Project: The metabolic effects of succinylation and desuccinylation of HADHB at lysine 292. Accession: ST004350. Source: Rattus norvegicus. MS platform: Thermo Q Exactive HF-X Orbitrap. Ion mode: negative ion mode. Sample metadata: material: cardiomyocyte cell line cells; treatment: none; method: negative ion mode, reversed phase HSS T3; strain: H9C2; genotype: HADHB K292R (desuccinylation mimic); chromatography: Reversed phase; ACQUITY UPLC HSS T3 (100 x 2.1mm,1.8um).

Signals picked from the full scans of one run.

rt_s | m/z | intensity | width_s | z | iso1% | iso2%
165 | 403.5546 | 4.8e6 | 19 | 1 | 12 | -
165 | 771.3164 | 2.4e6 | 5 | 1 | 39 | -
165 | 141.0549 | 1.1e6 | 79 | - | - | -
165 | 454.5721 | 7.9e5 | 19 | - | - | -
165 | 327.9346 | 7.0e5 | 8 | - | - | -
165 | 283.9543 | 4.9e5 | 18 | - | - | -
165 | 150.8855 | 4.2e5 | 17 | - | - | -
165 | 640.9049 | 4.1e5 | 6 | - | - | -
166 | 106.0398 | 4.2e6 | 3 | - | - | -
166 | 121.0385 | 6.0e5 | 63 | - | - | -
166 | 91.0283 | 5.6e5 | 11 | - | - | -
166 | 793.2992 | 4.7e5 | 4 | - | - | -
166 | 96.9779 | 3.5e5 | 13 | - | - | -
167 | 422.1057 | 4.8e5 | 5 | - | - | -
167 | 100.0393 | 4.5e5 | 29 | - | - | -
167 | 180.0581 | 3.7e5 | 38 | - | - | -
168 | 210.9091 | 6.6e5 | 71 | - | - | -
168 | 118.9258 | 3.7e5 | 20 | - | - | -
168 | 338.9878 | 3.6e5 | 25 | - | - | -
168 | 207.0507 | 3.6e5 | 10 | - | - | -
168 | 282.4552 | 3.5e5 | 7 | - | - | -
168 | 273.1274 | 7.3e5 | 6 | - | - | -
168 | 576.9062 | 6.3e5 | 34 | - | - | -
168 | 116.9323 | 3.6e5 | 32 | - | - | -
169 | 89.0299 | 4.6e5 | 7 | - | - | -
170 | 301.9433 | 3.7e5 | 11 | - | - | -
171 | 242.0793 | 5.7e5 | 83 | - | - | -
171 | 119.0240 | 4.1e5 | 13 | - | - | -
171 | 83.0241 | 3.4e6 | 9 | - | - | -
171 | 113.0234 | 3.0e6 | 276 | - | - | -
171 | 157.0499 | 2.0e6 | 13 | - | - | -
171 | 196.0103 | 1.3e6 | 7 | - | - | -
171 | 93.0335 | 6.0e5 | 12 | - | - | -
171 | 184.8854 | 5.6e5 | 34 | - | - | -
171 | 141.0287 | 4.4e5 | 8 | - | - | -
171 | 130.0806 | 3.7e5 | 8 | - | - | -
172 | 137.0233 | 3.0e6 | 12 | - | - | -
172 | 186.8645 | 5.6e5 | 53 | - | - | -
172 | 243.1708 | 5.1e5 | 5 | - | - | -
172 | 215.1982 | 4.5e5 | 72 | - | - | -
172 | 595.8897 | 4.4e5 | 31 | - | - | -
172 | 223.0289 | 4.2e5 | 9 | - | - | -
173 | 160.8413 | 3.1e6 | 100 | - | - | -
173 | 404.1480 | 3.0e6 | 12 | 1 | 18 | -
173 | 208.9299 | 1.2e6 | 96 | - | - | -
173 | 201.0763 | 7.1e5 | 40 | - | - | -
173 | 848.4396 | 5.8e5 | 4 | - | - | -
173 | 309.4575 | 5.5e5 | 57 | - | - | -
174 | 162.8927 | 7.2e5 | 86 | - | - | -
174 | 440.0609 | 6.2e5 | 5 | - | - | -
174 | 422.1590 | 4.9e5 | 14 | - | - | -
174 | 160.0606 | 3.9e5 | 27 | - | - | -
174 | 188.0380 | 9.9e5 | 7 | - | - | -
174 | 352.1305 | 6.6e5 | 8 | - | - | -
174 | 183.0271 | 4.2e5 | 47 | - | - | -
174 | 432.5764 | 3.9e5 | 11 | - | - | -
174 | 155.1068 | 3.6e5 | 8 | - | - | -
175 | 97.0396 | 7.7e5 | 8 | - | - | -
175 | 82.0287 | 5.4e5 | 10 | - | - | -
175 | 110.0350 | 5.0e5 | 53 | - | - | -
175 | 169.0609 | 3.8e5 | 23 | - | - | -
176 | 548.9574 | 4.6e5 | 7 | - | - | -
176 | 199.0186 | 4.2e5 | 36 | - | - | -
176 | 136.0505 | 3.8e5 | 12 | - | - | -
177 | 239.0771 | 3.9e6 | 282 | - | - | -
177 | 178.0505 | 3.6e6 | 8 | - | - | -
177 | 159.0650 | 2.4e6 | 29 | - | - | -
177 | 260.0959 | 1.3e6 | 6 | - | - | -
177 | 838.9686 | 5.0e5 | 6 | 2 | 127 | -
177 | 313.4571 | 4.3e5 | 3 | - | - | -
177 | 258.1347 | 3.6e5 | 4 | - | - | -
178 | 154.9177 | 3.9e5 | 35 | - | - | -
179 | 232.9746 | 3.6e6 | 102 | - | - | -
179 | 160.8917 | 4.7e5 | 100 | - | - | -
179 | 194.0372 | 4.0e5 | 14 | - | - | -
180 | 85.0283 | 1.2e6 | 120 | - | - | -
180 | 109.0285 | 9.5e5 | 7 | - | - | -
181 | 96.9753 | 1.0e6 | 13 | - | - | -
181 | 210.0761 | 4.5e5 | 8 | - | - | -
181 | 429.2338 | 3.6e5 | 11 | - | - | -
182 | 252.0879 | 9.1e5 | 7 | - | - | -
182 | 240.9772 | 5.6e5 | 12 | - | - | -
182 | 301.9437 | 3.9e5 | 11 | - | - | -
183 | 984.3855 | 6.7e5 | 6 | - | - | -
183 | 186.1127 | 5.3e5 | 10 | - | - | -
183 | 196.0604 | 4.0e5 | 14 | - | - | -
183 | 144.0736 | 6.4e5 | 49 | - | - | -
183 | 180.9888 | 4.9e5 | 5 | - | - | -
183 | 169.8329 | 4.5e5 | 61 | - | - | -
183 | 219.0503 | 3.5e5 | 22 | - | - | -
184 | 87.0440 | 5.3e6 | 8 | 1 | 6 | -
184 | 491.6873 | 1.4e6 | 7 | 2 | 82 | -
184 | 162.0481 | 4.6e5 | 47 | - | - | -
184 | 226.0073 | 4.4e5 | 14 | - | - | -
186 | 163.0392 | 8.9e5 | 13 | - | - | -
186 | 108.0443 | 6.5e5 | 56 | - | - | -
186 | 278.9939 | 5.5e5 | 7 | - | - | -
186 | 374.2219 | 5.5e5 | 6 | - | - | -
186 | 241.1192 | 5.2e5 | 17 | - | - | -
186 | 150.0552 | 3.8e5 | 26 | - | - | -
186 | 225.0073 | 2.4e6 | 13 | - | - | -
187 | 119.0379 | 5.5e5 | 7 | - | - | -
187 | 118.9257 | 4.4e5 | 21 | - | - | -
187 | 225.0742 | 3.6e5 | 13 | - | - | -
188 | 255.8218 | 5.9e5 | 26 | - | - | -
188 | 203.0917 | 4.4e5 | 32 | - | - | -
188 | 89.0296 | 4.1e5 | 14 | - | - | -
188 | 123.0440 | 3.6e5 | 19 | - | - | -
189 | 119.0526 | 3.6e5 | 20 | - | - | -
189 | 236.0951 | 9.3e5 | 5 | - | - | -
189 | 473.2584 | 4.3e5 | 5 | - | - | -
189 | 283.9541 | 3.9e5 | 16 | - | - | -
189 | 167.8357 | 3.7e5 | 24 | - | - | -
190 | 96.9758 | 8.6e5 | 20 | - | - | -
190 | 289.0275 | 8.3e5 | 6 | - | - | -
190 | 329.0466 | 7.8e5 | 6 | - | - | -
190 | 313.0728 | 7.6e5 | 7 | - | - | -
190 | 351.0273 | 7.6e5 | 7 | - | - | -
191 | 158.0810 | 1.6e6 | 17 | - | - | -
191 | 199.8044 | 8.6e5 | 38 | - | - | -
191 | 79.9564 | 6.0e5 | 9 | - | - | -
192 | 673.3716 | 6.1e5 | 4 | 2 | 99 | -
192 | 277.1548 | 4.9e5 | 5 | - | - | -
193 | 106.0397 | 4.9e6 | 4 | - | - | -
193 | 91.0294 | 7.7e5 | 3 | - | - | -
193 | 99.0189 | 7.5e5 | 5 | - | - | -
193 | 238.1077 | 7.3e5 | 5 | - | - | -
193 | 153.0546 | 4.8e5 | 72 | - | - | -
193 | 107.0239 | 4.8e5 | 8 | - | - | -
193 | 108.0196 | 4.1e5 | 5 | - | - | -
193 | 113.0344 | 3.6e5 | 6 | - | - | -
194 | 132.8666 | 1.6e6 | 120 | - | - | -
194 | 333.1114 | 9.4e5 | 7 | - | - | -
194 | 577.2921 | 6.8e5 | 5 | 2 | 57 | -
195 | 479.1949 | 1.7e6 | 6 | 1 | 27 | -
195 | 174.9458 | 7.4e5 | 96 | - | - | -
195 | 274.1114 | 3.8e5 | 6 | - | - | -
196 | 439.1657 | 1.0e6 | 7 | - | - | -
196 | 593.7794 | 4.2e5 | 7 | - | - | -
196 | 338.9876 | 3.6e5 | 14 | - | - | -
196 | 242.1758 | 3.6e5 | 42 | - | - | -
196 | 118.0397 | 1.3e6 | 8 | - | - | -
196 | 149.0236 | 1.1e6 | 10 | - | - | -
197 | 192.0657 | 3.4e6 | 8 | 1 | 12 | -
198 | 438.6669 | 2.1e6 | 7 | - | - | -
198 | 878.3377 | 4.5e5 | 5 | - | - | -
198 | 125.0597 | 3.9e5 | 58 | - | - | -
199 | 185.0812 | 2.1e6 | 42 | - | - | -
199 | 164.8350 | 1.0e6 | 67 | - | - | -
199 | 85.0649 | 8.0e5 | 9 | - | - | -
199 | 231.0806 | 7.8e5 | 5 | - | - | -
199 | 215.0916 | 7.0e5 | 47 | - | - | -
199 | 517.2862 | 4.0e5 | 4 | - | - | -
199 | 410.5635 | 3.5e6 | 19 | 2 | 28 | -
199 | 197.8077 | 1.5e6 | 40 | - | - | -
199 | 213.0740 | 1.0e6 | 8 | - | - | -
199 | 254.9586 | 5.3e5 | 63 | - | - | -
199 | 717.4112 | 3.8e5 | 5 | - | - | -
200 | 96.9624 | 5.8e5 | 47 | - | - | -
200 | 189.0290 | 5.8e5 | 8 | - | - | -
200 | 125.0961 | 5.4e5 | 10 | - | - | -
200 | 152.0014 | 5.3e5 | 72 | - | - | -
200 | 139.0753 | 4.6e5 | 26 | - | - | -
200 | 529.9484 | 4.2e5 | 22 | - | - | -
201 | 209.0451 | 4.4e6 | 7 | 1 | 14 | -
201 | 193.0065 | 1.7e6 | 5 | - | - | -
201 | 195.8100 | 1.2e6 | 42 | - | - | -
201 | 573.1154 | 1.1e6 | 11 | - | - | -
201 | 268.1161 | 5.8e5 | 7 | - | - | -
201 | 784.1444 | 5.6e5 | 13 | - | - | -
201 | 127.0008 | 4.4e5 | 12 | - | - | -
201 | 251.0298 | 4.0e5 | 10 | - | - | -
201 | 305.1596 | 3.6e5 | 7 | - | - | -
202 | 279.2319 | 6.1e5 | 30 | - | - | -
202 | 731.4134 | 5.1e5 | 5 | - | - | -
202 | 222.0894 | 4.7e5 | 7 | - | - | -
203 | 213.9632 | 1.8e6 | 8 | - | - | -
203 | 172.0969 | 1.5e6 | 14 | - | - | -
203 | 126.9037 | 4.3e5 | 45 | - | - | -
203 | 338.0476 | 3.9e5 | 48 | - | - | -
203 | 283.9543 | 3.6e5 | 6 | - | - | -
204 | 136.0335 | 5.1e5 | 56 | - | - | -
204 | 227.0922 | 3.9e5 | 20 | - | - | -
205 | 83.0242 | 2.2e6 | 4 | - | - | -
205 | 106.0398 | 1.8e6 | 4 | - | - | -
205 | 436.1212 | 1.4e6 | 10 | - | - | -
205 | 391.5704 | 7.7e5 | 9 | - | - | -
205 | 196.1340 | 2.6e6 | 5 | - | - | -
205 | 296.0930 | 1.6e6 | 5 | 1 | 21 | -
205 | 372.0867 | 1.0e6 | 5 | - | - | -
205 | 240.1241 | 9.3e5 | 6 | - | - | -
205 | 379.0847 | 7.0e5 | 9 | - | - | -
205 | 163.0917 | 3.7e5 | 33 | - | - | -
205 | 309.1018 | 3.6e5 | 8 | - | - | -
206 | 202.1073 | 9.9e5 | 10 | - | - | -
206 | 153.0185 | 5.8e5 | 10 | - | - | -
206 | 257.8189 | 4.5e5 | 42 | - | - | -
206 | 576.9062 | 4.5e5 | 3 | - | - | -
206 | 313.4572 | 4.1e5 | 32 | - | - | -
206 | 243.0853 | 3.7e5 | 14 | - | - | -
207 | 181.9464 | 4.1e5 | 80 | - | - | -
208 | 479.1938 | 1.3e6 | 7 | 1 | 39 | -
208 | 305.0795 | 4.3e5 | 8 | - | - | -
208 | 344.9784 | 3.6e5 | 23 | - | - | -
208 | 462.1905 | 8.0e5 | 10 | - | - | -
208 | 314.9044 | 3.7e5 | 3 | - | - | -
209 | 138.0552 | 8.5e5 | 10 | - | - | -
209 | 385.1292 | 8.3e5 | 5 | - | - | -
209 | 302.5328 | 5.1e5 | 18 | - | - | -
209 | 787.9297 | 3.9e5 | 5 | - | - | -
209 | 229.0536 | 3.8e5 | 9 | - | - | -
209 | 169.0112 | 3.7e5 | 33 | - | - | -
210 | 179.0342 | 1.2e6 | 36 | - | - | -
211 | 146.0239 | 8.7e5 | 14 | - | - | -
211 | 106.0400 | 7.9e5 | 4 | - | - | -
211 | 439.0752 | 7.7e5 | 8 | - | - | -
211 | 706.3900 | 7.5e5 | 7 | - | - | -
211 | 301.0477 | 3.6e5 | 8 | - | - | -
211 | 329.0948 | 1.5e6 | 9 | - | - | -
211 | 387.0775 | 5.8e5 | 11 | - | - | -
211 | 576.9062 | 4.2e5 | 3 | - | - | -
212 | 373.0827 | 3.6e6 | 8 | 1 | 24 | -
212 | 273.1244 | 2.0e6 | 8 | 1 | 21 | -
212 | 76.7771 | 6.8e5 | 8 | - | - | -
212 | 863.9573 | 6.2e5 | 4 | - | - | -
212 | 602.7967 | 6.2e5 | 5 | 2 | 56 | -
212 | 76.7796 | 4.3e5 | 11 | - | - | -
212 | 529.9419 | 3.7e5 | 7 | - | - | -
213 | 171.0654 | 5.0e6 | 9 | 1 | 9 | -
213 | 199.0967 | 4.1e6 | 7 | 1 | 10 | -
213 | 449.0774 | 2.4e6 | 8 | 1 | 23 | -
213 | 409.0591 | 9.6e5 | 8 | - | - | -
213 | 164.0345 | 8.6e5 | 11 | - | - | -
213 | 775.4252 | 6.4e5 | 5 | 2 | 112 | -
213 | 111.0803 | 6.2e5 | 20 | - | - | -
213 | 327.9345 | 5.7e5 | 33 | - | - | -
213 | 210.0761 | 4.6e5 | 7 | - | - | -
213 | 431.0412 | 4.4e5 | 6 | - | - | -
213 | 493.0403 | 4.2e5 | 10 | - | - | -
213 | 126.0185 | 3.8e5 | 45 | - | - | -
213 | 448.0047 | 3.6e5 | 7 | - | - | -
213 | 160.0606 | 3.6e5 | 12 | - | - | -
213 | 255.0517 | 3.6e5 | 8 | - | - | -
214 | 471.0611 | 1.3e6 | 8 | - | - | -
214 | 455.0882 | 5.2e5 | 8 | - | - | -
214 | 141.0288 | 4.1e5 | 44 | - | - | -
214 | 232.0719 | 3.9e5 | 8 | - | - | -
214 | 127.0753 | 1.3e6 | 11 | - | - | -
214 | 245.0480 | 1.3e6 | 8 | - | - | -
214 | 137.0707 | 7.5e5 | 9 | - | - | -
214 | 414.0780 | 5.9e5 | 5 | - | - | -
214 | 357.1206 | 4.0e5 | 3 | - | - | -
214 | 303.0830 | 3.7e5 | 41 | - | - | -
215 | 117.0335 | 4.5e5 | 8 | - | - | -
215 | 866.3477 | 4.4e5 | 4 | - | - | -
216 | 145.0861 | 2.7e6 | 7 | 1 | 10 | -
216 | 281.2487 | 2.7e6 | 288 | - | - | -
216 | 547.9579 | 2.7e6 | 191 | - | - | -
216 | 441.0838 | 1.3e6 | 5 | 1 | 31 | -
216 | 195.0640 | 7.5e5 | 9 | - | - | -
216 | 206.0819 | 7.4e5 | 8 | - | - | -
216 | 162.0481 | 4.1e5 | 32 | - | - | -
216 | 181.0497 | 3.9e5 | 44 | - | - | -
217 | 335.1258 | 3.5e5 | 5 | - | - | -
217 | 154.0913 | 3.7e6 | 8 | 1 | 11 | -
217 | 198.0814 | 1.7e6 | 7 | - | - | -
218 | 165.0544 | 1.7e6 | 8 | - | - | -
218 | 236.0920 | 9.0e5 | 6 | - | - | -
218 | 270.1167 | 6.3e5 | 11 | - | - | -
218 | 274.8874 | 3.6e5 | 29 | - | - | -
220 | 434.1599 | 1.8e6 | 5 | - | - | -
220 | 120.0446 | 2.9e6 | 5 | 1 | 10 | -
220 | 183.0653 | 4.9e5 | 35 | - | - | -
221 | 135.0441 | 4.4e6 | 10 | 1 | 7 | -
221 | 225.0072 | 1.0e6 | 7 | - | - | -
221 | 153.0295 | 4.9e5 | 11 | - | - | -
222 | 501.1803 | 5.4e5 | 5 | - | - | -
223 | 241.1079 | 8.4e5 | 8 | - | - | -
223 | 144.1100 | 3.9e5 | 83 | - | - | -
223 | 136.0156 | 2.8e6 | 6 | - | - | -
223 | 119.0491 | 5.6e5 | 4 | - | - | -
223 | 108.0205 | 3.8e5 | 7 | - | - | -
224 | 445.6735 | 1.2e6 | 5 | 2 | 38 | -
224 | 892.3500 | 5.1e5 | 5 | - | - | -
224 | 299.0050 | 4.9e5 | 23 | - | - | -
224 | 259.1549 | 3.8e5 | 9 | - | - | -
225 | 187.0063 | 1.9e6 | 7 | - | - | -
226 | 207.0111 | 1.0e6 | 7 | - | - | -
226 | 136.0394 | 9.3e5 | 8 | - | - | -
226 | 476.1704 | 6.7e5 | 8 | - | - | -
226 | 138.0550 | 6.1e5 | 11 | - | - | -
226 | 243.1236 | 4.7e5 | 32 | - | - | -
226 | 119.0240 | 4.1e5 | 21 | - | - | -
226 | 89.0297 | 4.1e5 | 39 | - | - | -
227 | 202.0903 | 1.2e6 | 5 | 1 | 23 | -
227 | 294.4803 | 9.2e5 | 45 | - | - | -
227 | 96.9757 | 7.1e5 | 45 | - | - | -
227 | 438.1340 | 6.1e5 | 8 | - | - | -
227 | 234.1578 | 4.2e5 | 83 | - | - | -
227 | 212.9100 | 3.5e5 | 22 | - | - | -
228 | 94.9241 | 2.4e6 | 34 | - | - | -
228 | 538.1427 | 7.9e5 | 5 | - | - | -
228 | 228.0691 | 7.9e5 | 8 | - | - | -
228 | 211.1332 | 7.0e5 | 128 | - | - | -
228 | 100.0030 | 3.7e5 | 30 | - | - | -
229 | 255.0091 | 6.1e5 | 6 | - | - | -
229 | 144.9906 | 5.1e5 | 78 | - | - | -
229 | 155.0454 | 3.8e5 | 10 | - | - | -
229 | 272.0888 | 3.8e5 | 19 | - | - | -
229 | 178.0504 | 3.7e5 | 17 | - | - | -
229 | 204.0661 | 6.2e5 | 6 | - | - | -
229 | 181.0500 | 4.4e5 | 20 | - | - | -
230 | 93.0336 | 2.6e6 | 8 | - | - | -
230 | 261.9612 | 8.4e5 | 17 | - | - | -
230 | 119.0379 | 7.7e5 | 6 | - | - | -
230 | 177.0550 | 7.0e5 | 6 | - | - | -
230 | 468.0931 | 3.9e5 | 8 | - | - | -
231 | 573.2723 | 4.5e6 | 5 | 1 | 29 | -
231 | 146.9650 | 6.5e5 | 87 | - | - | -
231 | 688.6039 | 4.7e5 | 5 | - | - | -
231 | 576.9062 | 4.0e5 | 8 | - | - | -
232 | 211.0965 | 9.4e5 | 14 | - | - | -
232 | 288.1270 | 6.3e5 | 6 | - | - | -
232 | 153.0192 | 4.1e5 | 6 | - | - | -
232 | 500.1134 | 3.8e5 | 5 | - | - | -
233 | 193.0859 | 6.1e5 | 7 | - | - | -
233 | 83.0241 | 1.7e6 | 3 | - | - | -
233 | 106.0397 | 1.1e6 | 6 | - | - | -
233 | 123.0441 | 1.1e6 | 7 | - | - | -
234 | 284.2678 | 1.2e6 | 108 | - | - | -
234 | 239.0903 | 7.2e5 | 14 | - | - | -
234 | 200.1283 | 6.7e5 | 5 | - | - | -
235 | 131.0705 | 3.7e6 | 8 | - | - | -
235 | 261.1348 | 9.8e5 | 6 | - | - | -
235 | 213.1124 | 5.7e5 | 23 | - | - | -
235 | 761.5776 | 4.3e5 | 22 | - | - | -
235 | 302.5328 | 4.2e5 | 20 | - | - | -
235 | 371.0601 | 2.2e6 | 8 | 1 | 27 | -
235 | 170.8326 | 6.1e5 | 73 | - | - | -
235 | 185.0447 | 3.9e5 | 32 | - | - | -
235 | 253.1065 | 3.8e5 | 28 | - | - | -
236 | 121.0384 | 4.9e5 | 38 | - | - | -
236 | 213.1491 | 4.5e5 | 84 | - | - | -
236 | 367.0680 | 4.3e5 | 6 | - | - | -
237 | 308.1138 | 3.6e6 | 7 | - | - | -
237 | 343.0870 | 1.6e6 | 6 | - | - | -
237 | 389.1158 | 1.1e6 | 6 | - | - | -
237 | 309.1056 | 9.8e5 | 10 | - | - | -
237 | 494.1638 | 8.3e5 | 6 | - | - | -
237 | 365.0708 | 7.4e5 | 7 | - | - | -
237 | 427.0710 | 5.6e5 | 7 | - | - | -
237 | 233.0923 | 5.3e5 | 8 | - | - | -
237 | 345.0862 | 4.5e5 | 4 | - | - | -
237 | 126.0299 | 4.1e5 | 30 | - | - | -
237 | 470.1600 | 3.9e5 | 6 | - | - | -
237 | 372.1477 | 3.7e5 | 7 | - | - | -
237 | 169.0113 | 3.7e5 | 22 | - | - | -
238 | 101.0597 | 4.0e6 | 8 | 1 | 8 | -
238 | 405.0869 | 1.3e6 | 6 | - | - | -
238 | 530.1253 | 5.8e5 | 5 | - | - | -
238 | 134.0235 | 4.3e5 | 6 | - | - | -
238 | 177.0913 | 4.1e5 | 30 | - | - | -
238 | 233.9775 | 4.0e5 | 22 | - | - | -
238 | 168.0457 | 4.0e5 | 31 | - | - | -
238 | 182.0088 | 3.8e5 | 5 | - | - | -
239 | 333.1116 | 1.3e6 | 9 | - | - | -
239 | 179.0696 | 1.2e6 | 7 | - | - | -
239 | 432.1806 | 7.8e5 | 8 | - | - | -
239 | 237.0771 | 6.9e5 | 10 | - | - | -
239 | 231.1234 | 4.5e5 | 5 | - | - | -
239 | 118.9258 | 3.8e5 | 38 | - | - | -
239 | 297.1351 | 3.6e6 | 10 | 1 | 23 | -
239 | 217.0023 | 3.5e6 | 85 | - | - | -
239 | 357.1533 | 2.2e6 | 7 | - | - | -
239 | 172.1417 | 7.8e5 | 138 | - | - | -
239 | 273.4743 | 5.6e5 | 23 | - | - | -
239 | 217.1072 | 5.4e5 | 28 | - | - | -
239 | 208.0975 | 4.3e5 | 10 | - | - | -
239 | 180.0581 | 4.3e5 | 21 | - | - | -
239 | 194.9876 | 4.2e5 | 41 | - | - | -
239 | 181.9399 | 4.0e5 | 4 | - | - | -
239 | 166.0156 | 4.0e5 | 31 | - | - | -
240 | 229.2140 | 1.4e6 | 272 | - | - | -
240 | 411.0063 | 9.0e5 | 7 | - | - | -
240 | 192.9576 | 8.2e5 | 78 | - | - | -
240 | 473.0051 | 6.5e5 | 7 | - | - | -
240 | 88.2611 | 5.8e5 | 7 | - | - | -
240 | 195.1016 | 5.2e5 | 9 | - | - | -
240 | 151.0756 | 4.0e5 | 5 | - | - | -
240 | 175.0967 | 3.9e5 | 25 | - | - | -
240 | 337.2349 | 3.6e5 | 8 | - | - | -
240 | 181.0859 | 3.6e5 | 29 | - | - | -
241 | 313.0944 | 1.5e6 | 4 | - | - | -
241 | 375.0299 | 1.3e6 | 7 | - | - | -
241 | 236.9702 | 9.8e5 | 23 | - | - | -
241 | 139.0391 | 7.6e5 | 10 | - | - | -
241 | 210.9293 | 7.2e5 | 77 | - | - | -
241 | 523.1325 | 6.2e5 | 5 | - | - | -
242 | 160.0396 | 5.1e5 | 5 | - | - | -
242 | 231.9781 | 4.2e5 | 63 | - | - | -
